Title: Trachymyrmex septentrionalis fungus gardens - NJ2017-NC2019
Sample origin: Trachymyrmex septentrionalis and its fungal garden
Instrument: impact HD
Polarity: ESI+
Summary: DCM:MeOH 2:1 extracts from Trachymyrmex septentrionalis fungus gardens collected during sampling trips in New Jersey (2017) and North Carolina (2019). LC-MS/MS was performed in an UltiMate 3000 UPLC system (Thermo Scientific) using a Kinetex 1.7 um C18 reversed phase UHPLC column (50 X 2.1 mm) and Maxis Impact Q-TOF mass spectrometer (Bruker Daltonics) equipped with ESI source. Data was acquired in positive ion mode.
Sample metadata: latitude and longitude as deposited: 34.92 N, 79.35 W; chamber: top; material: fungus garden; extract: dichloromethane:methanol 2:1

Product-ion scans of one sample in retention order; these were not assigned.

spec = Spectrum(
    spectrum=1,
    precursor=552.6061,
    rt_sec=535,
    data=[(90.9403, 23), (211.0719, 29), (268.2887, 44), (275.1114, 28), (277.1317, 21), (284.3194, 24), (295.3044, 26), (296.3184, 569), (297.3230, 198), (298.3310, 39), (299.0459, 25), (300.3136, 65), (307.1394, 26), (534.5934, 47), (535.5926, 43), (549.3562, 33), (550.5312, 31), (550.6269, 646), (552.6073, 1000)]
)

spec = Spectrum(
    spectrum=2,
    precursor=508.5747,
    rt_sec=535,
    data=[(83.0490, 18), (228.2128, 20), (235.0768, 18), (237.0823, 19), (249.0930, 20), (254.2659, 52), (256.2475, 127), (256.2863, 19), (257.2503, 22), (263.1089, 14), (274.2602, 26), (279.1068, 19), (283.2502, 104), (284.2577, 16), (284.2820, 35), (285.3210, 14), (296.3120, 21), (307.1340, 20), (506.4736, 16), (508.5756, 1000)]
)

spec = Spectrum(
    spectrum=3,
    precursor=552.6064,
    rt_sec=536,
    data=[(195.0778, 21), (268.2845, 34), (283.2516, 28), (294.3011, 20), (296.3186, 512), (297.3213, 109), (298.2630, 23), (298.3248, 28), (300.3146, 37), (532.5858, 19), (534.5945, 69), (535.5976, 30), (550.3945, 18), (550.6238, 576), (552.6060, 1000)]
)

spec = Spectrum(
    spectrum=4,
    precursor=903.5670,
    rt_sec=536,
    data=[(459.2096, 57), (460.2177, 90), (473.2285, 43), (515.2395, 92), (516.2434, 68), (519.2479, 109), (520.2474, 305), (521.2399, 99), (533.2483, 61), (547.2720, 77), (548.2756, 70), (549.2744, 43), (575.2587, 375), (576.2711, 189), (577.2795, 52), (591.2627, 146), (592.2621, 57), (593.2644, 128), (606.2811, 216), (607.2858, 153), (661.3018, 449), (662.3096, 197), (663.3110, 47), (870.5389, 43), (885.5514, 127), (886.5579, 98), (887.5667, 78), (901.5472, 52), (903.5690, 1000)]
)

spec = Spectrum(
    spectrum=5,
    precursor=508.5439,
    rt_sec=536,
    data=[(254.2694, 71), (256.2484, 219), (257.2518, 58), (257.2906, 21), (268.2863, 33), (283.2481, 158), (284.2792, 37), (284.3164, 28), (296.3160, 27), (340.3427, 19), (419.1987, 29), (506.3402, 17), (506.4687, 29), (508.5466, 1000)]
)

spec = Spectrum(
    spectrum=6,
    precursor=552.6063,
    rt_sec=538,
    data=[(209.0587, 23), (237.0916, 23), (282.3011, 21), (283.2480, 27), (284.3192, 21), (294.3047, 46), (296.3188, 583), (297.3203, 145), (298.3289, 25), (300.3096, 68), (301.3152, 26), (451.2650, 21), (532.5707, 29), (534.5966, 111), (535.5975, 60), (536.6100, 28), (549.2888, 23), (549.3336, 35), (550.2872, 19), (550.5429, 25), (550.6251, 601), (552.6072, 1000)]
)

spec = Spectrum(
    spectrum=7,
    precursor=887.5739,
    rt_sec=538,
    data=[(575.2664, 34), (576.2602, 16), (593.2791, 39), (594.2751, 22), (827.5473, 39), (828.5620, 36), (885.7410, 19), (887.5702, 1000)]
)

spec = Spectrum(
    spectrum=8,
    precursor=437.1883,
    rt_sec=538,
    data=[(196.9716, 48), (237.0919, 48), (434.2869, 51), (435.2206, 50), (437.1891, 1000)]
)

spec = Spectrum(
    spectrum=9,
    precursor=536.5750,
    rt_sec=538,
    data=[(181.0591, 16), (208.1850, 16), (237.0927, 30), (239.2193, 41), (251.1101, 15), (256.2525, 45), (264.2519, 18), (265.0869, 23), (282.2658, 71), (283.2508, 26), (284.2823, 73), (285.2823, 36), (286.2882, 16), (296.3240, 26), (311.2847, 61), (469.3542, 13), (478.5057, 21), (520.5773, 13), (534.4188, 17), (534.4715, 19), (534.5593, 17), (536.5739, 1000)]
)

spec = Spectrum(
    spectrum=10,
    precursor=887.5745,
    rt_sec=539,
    data=[(473.2318, 16), (575.2737, 40), (576.2745, 13), (592.2572, 12), (593.2806, 33), (594.2719, 12), (827.5603, 34), (828.5577, 16), (885.5654, 12), (887.5745, 1000)]
)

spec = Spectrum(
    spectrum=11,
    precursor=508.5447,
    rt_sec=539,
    data=[(102.0602, 27), (123.0122, 28), (242.2290, 19), (242.2641, 19), (254.2672, 23), (256.2477, 156), (257.2514, 23), (282.2952, 18), (283.2497, 77), (284.2820, 49), (296.3148, 44), (461.2495, 13), (492.5495, 18), (505.3089, 13), (506.4683, 14), (508.5439, 1000)]
)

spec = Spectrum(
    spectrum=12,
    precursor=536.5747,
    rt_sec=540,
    data=[(102.0621, 17), (149.1064, 15), (193.0613, 16), (208.1858, 15), (239.2163, 27), (256.2480, 54), (262.2347, 11), (264.2555, 18), (268.2886, 14), (270.2997, 28), (281.2841, 18), (282.2646, 67), (282.3049, 23), (283.2499, 26), (284.2818, 106), (296.3160, 17), (300.3120, 12), (310.1201, 12), (311.2857, 43), (321.1595, 16), (336.7917, 12), (534.5905, 24), (536.5750, 1000)]
)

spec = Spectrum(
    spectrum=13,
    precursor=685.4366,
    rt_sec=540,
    data=[(123.0135, 38), (264.2542, 72), (265.2434, 54), (282.2650, 128), (283.2734, 49), (300.2814, 51), (438.1972, 34), (648.6325, 46), (666.6339, 77), (667.6413, 39), (682.3632, 36), (683.3597, 36), (683.6386, 42), (685.4385, 1000)]
)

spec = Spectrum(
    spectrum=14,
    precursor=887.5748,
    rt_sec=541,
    data=[(516.2388, 16), (533.2465, 15), (575.2610, 64), (576.2648, 19), (593.2744, 22), (594.2732, 9), (827.5556, 54), (828.5566, 17), (869.5573, 13), (885.5507, 15), (885.7184, 11), (887.5726, 1000)]
)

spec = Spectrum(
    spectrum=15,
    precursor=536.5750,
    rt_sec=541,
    data=[(95.0523, 10), (208.1844, 24), (209.1899, 11), (235.1191, 12), (256.2466, 68), (264.2520, 16), (267.2562, 14), (268.2558, 12), (281.2805, 10), (282.2679, 41), (282.2995, 17), (283.2445, 16), (284.2789, 70), (285.2818, 24), (286.2824, 10), (295.1405, 10), (296.3129, 24), (299.2928, 13), (311.2807, 42), (340.3481, 12), (516.5051, 10), (533.4230, 10), (534.5023, 10), (534.5841, 26), (536.5745, 1000)]
)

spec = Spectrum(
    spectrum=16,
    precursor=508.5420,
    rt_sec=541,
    data=[(123.0104, 23), (195.0832, 15), (239.0684, 13), (256.2481, 176), (257.2514, 13), (283.2516, 94), (284.2804, 37), (293.1580, 13), (295.1331, 14), (296.3224, 19), (311.2852, 14), (492.5516, 17), (505.2524, 14), (506.2330, 14), (506.2858, 14), (508.5436, 1000)]
)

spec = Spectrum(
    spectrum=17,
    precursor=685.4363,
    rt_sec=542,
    data=[(265.2469, 40), (282.2613, 88), (319.2173, 34), (648.6358, 52), (666.6331, 112), (667.6500, 35), (682.5891, 49), (683.6039, 70), (685.4373, 1000)]
)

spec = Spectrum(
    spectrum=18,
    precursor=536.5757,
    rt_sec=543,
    data=[(123.0132, 16), (181.0620, 10), (208.1874, 25), (251.1154, 11), (256.2447, 48), (272.2808, 10), (274.2570, 11), (282.2639, 49), (282.3026, 21), (284.2841, 92), (285.2841, 16), (286.3008, 17), (295.1332, 10), (296.3157, 26), (299.2913, 10), (311.2820, 27), (478.4952, 13), (520.5805, 11), (533.4891, 10), (534.2574, 10), (534.4916, 27), (534.5596, 14), (534.5919, 21), (536.5739, 1000)]
)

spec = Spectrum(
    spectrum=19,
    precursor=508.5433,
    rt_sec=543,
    data=[(88.0399, 13), (95.0511, 19), (123.0125, 13), (180.1504, 10), (193.0598, 11), (254.2703, 31), (256.2469, 135), (256.2857, 12), (268.2819, 13), (274.2557, 21), (277.1404, 11), (283.2507, 101), (284.2810, 20), (296.3238, 14), (311.2778, 16), (505.3449, 16), (506.4680, 14), (508.5417, 1000)]
)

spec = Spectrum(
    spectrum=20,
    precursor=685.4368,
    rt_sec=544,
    data=[(195.0776, 33), (252.2546, 41), (264.2543, 69), (282.2667, 244), (300.2740, 39), (318.2943, 49), (648.6330, 51), (649.6290, 36), (666.6385, 178), (667.6490, 55), (683.3630, 38), (683.5336, 36), (683.5829, 35), (683.6122, 44), (685.4371, 1000)]
)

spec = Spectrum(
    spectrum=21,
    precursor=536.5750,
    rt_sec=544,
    data=[(97.0684, 9), (123.0121, 14), (208.1833, 26), (239.2216, 11), (251.1093, 9), (256.2472, 37), (262.2330, 12), (264.2550, 21), (267.2514, 10), (281.2826, 11), (282.2684, 42), (282.3032, 28), (283.2501, 12), (284.2793, 68), (285.2878, 12), (296.3197, 18), (299.2944, 13), (311.2831, 60), (533.3702, 9), (534.3748, 11), (536.5751, 1000)]
)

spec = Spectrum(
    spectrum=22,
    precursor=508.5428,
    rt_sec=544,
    data=[(223.0784, 14), (228.2148, 18), (237.0878, 12), (242.2712, 13), (254.2704, 19), (256.2473, 153), (268.2859, 18), (274.2600, 13), (277.1623, 19), (282.3022, 13), (283.2482, 91), (284.2823, 28), (284.3179, 11), (296.3175, 19), (492.5303, 12), (505.3296, 11), (505.3828, 11), (506.4593, 11), (506.5518, 15), (508.5454, 1000)]
)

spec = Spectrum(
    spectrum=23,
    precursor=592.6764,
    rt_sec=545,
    data=[(90.9438, 20), (132.9603, 18), (282.2693, 19), (283.2502, 46), (295.1373, 27), (309.3165, 30), (310.2955, 41), (311.2953, 45), (312.3115, 58), (338.3294, 21), (589.3927, 18), (589.4454, 40), (589.5043, 29), (590.4450, 18), (590.5571, 21), (592.6752, 1000)]
)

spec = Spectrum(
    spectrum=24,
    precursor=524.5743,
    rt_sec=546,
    data=[(254.2706, 18), (268.2844, 415), (269.2892, 106), (272.2798, 39), (282.3018, 19), (296.3185, 386), (297.3210, 80), (300.3116, 34), (506.5640, 100), (507.5699, 38), (522.5934, 212), (524.5741, 1000)]
)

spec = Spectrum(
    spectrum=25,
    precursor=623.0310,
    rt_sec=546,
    data=[(289.9296, 51), (290.9139, 38), (311.9391, 46), (331.9426, 111), (351.9538, 55), (373.9564, 55), (393.9618, 193), (413.9691, 96), (415.9677, 107), (455.9825, 168), (457.9796, 68), (475.9886, 165), (477.9843, 363), (540.0029, 732), (541.0041, 120), (558.0165, 280), (623.0312, 1000)]
)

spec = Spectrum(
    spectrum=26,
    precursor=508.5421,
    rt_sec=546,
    data=[(88.0425, 19), (102.0590, 10), (123.0103, 13), (173.0570, 9), (254.2686, 20), (256.2473, 107), (256.2880, 16), (257.2513, 18), (257.2878, 11), (274.2628, 16), (283.2485, 62), (284.2772, 28), (284.3180, 13), (285.2805, 11), (296.3186, 41), (351.1731, 9), (449.2120, 10), (449.2417, 12), (492.5470, 13), (505.3471, 12), (506.4587, 9), (506.5748, 9), (508.5432, 1000)]
)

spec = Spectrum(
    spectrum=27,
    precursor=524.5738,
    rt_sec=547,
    data=[(254.2699, 13), (268.2849, 437), (269.2888, 79), (272.2810, 46), (282.2994, 17), (283.2492, 16), (296.3186, 389), (297.3216, 68), (300.3118, 52), (506.5641, 109), (507.5652, 48), (522.5958, 177), (524.5745, 1000)]
)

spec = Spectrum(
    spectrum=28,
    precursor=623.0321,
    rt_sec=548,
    data=[(125.9614, 40), (289.9268, 43), (331.9425, 78), (351.9504, 56), (393.9643, 178), (413.9692, 91), (415.9673, 146), (455.9807, 169), (457.9798, 54), (475.9890, 182), (477.9853, 301), (478.9837, 49), (540.0039, 786), (541.0054, 90), (558.0133, 308), (623.0313, 1000)]
)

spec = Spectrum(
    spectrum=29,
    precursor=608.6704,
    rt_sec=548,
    data=[(282.3014, 11), (296.3175, 177), (297.3214, 49), (298.3244, 13), (300.3097, 19), (301.3152, 11), (338.3683, 16), (352.3846, 161), (353.3870, 42), (356.3763, 30), (423.2337, 9), (590.6595, 65), (591.6655, 17), (605.4167, 16), (605.4872, 10), (606.4899, 9), (606.5808, 10), (606.6399, 21), (608.6702, 1000)]
)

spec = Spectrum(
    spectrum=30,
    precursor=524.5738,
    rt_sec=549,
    data=[(268.2852, 365), (269.2888, 77), (270.2924, 14), (272.2789, 38), (282.3000, 14), (283.2514, 15), (296.3179, 365), (297.3219, 66), (298.3272, 18), (300.3159, 32), (506.5620, 118), (507.5653, 38), (522.5939, 169), (524.5740, 1000)]
)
